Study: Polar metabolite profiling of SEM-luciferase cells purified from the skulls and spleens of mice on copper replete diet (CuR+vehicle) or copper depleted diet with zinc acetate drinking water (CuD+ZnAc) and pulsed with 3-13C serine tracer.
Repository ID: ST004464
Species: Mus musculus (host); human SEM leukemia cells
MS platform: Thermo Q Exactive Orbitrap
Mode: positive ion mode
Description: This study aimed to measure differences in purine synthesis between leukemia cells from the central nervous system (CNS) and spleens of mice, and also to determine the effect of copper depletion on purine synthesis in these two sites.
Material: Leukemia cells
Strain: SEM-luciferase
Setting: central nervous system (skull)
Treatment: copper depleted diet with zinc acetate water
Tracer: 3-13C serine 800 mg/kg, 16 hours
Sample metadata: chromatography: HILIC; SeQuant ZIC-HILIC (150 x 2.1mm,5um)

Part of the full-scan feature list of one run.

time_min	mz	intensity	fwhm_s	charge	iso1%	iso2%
16.16	339.248	1.8e5	81	-	-	-
16.16	310.299	8.4e4	74	-	-	-
16.18	383.380	2.3e5	68	-	-	-
16.18	228.119	9.4e4	114	-	-	-
16.18	397.357	8.5e4	88	-	-	-
16.20	618.040	1.1e5	54	-	-	-
16.20	118.081	9.4e4	175	-	-	-
16.24	284.187	1.1e5	89	-	-	-
16.24	274.249	9.1e4	80	-	-	-
16.26	324.276	9.7e4	126	-	-	-
16.26	118.090	9.1e4	26	-	-	-
16.32	217.188	9.8e4	94	-	-	-
16.32	210.074	9.6e4	109	-	-	-
16.34	709.615	9.4e4	42	-	-	-
16.46	176.102	4.2e5	34	-	-	-
16.48	709.758	1.8e5	67	-	-	-
16.50	118.090	9.9e4	20	-	-	-
16.50	146.092	9.1e4	77	-	-	-
16.50	243.201	8.9e4	107	-	-	-
16.52	710.188	2.1e5	19	-	-	-
16.60	119.085	2.3e5	8	-	-	-
16.64	118.090	9.3e4	22	-	-	-
16.67	119.085	2.3e5	13	-	-	-
17.01	119.085	2.3e5	11	-	-	-
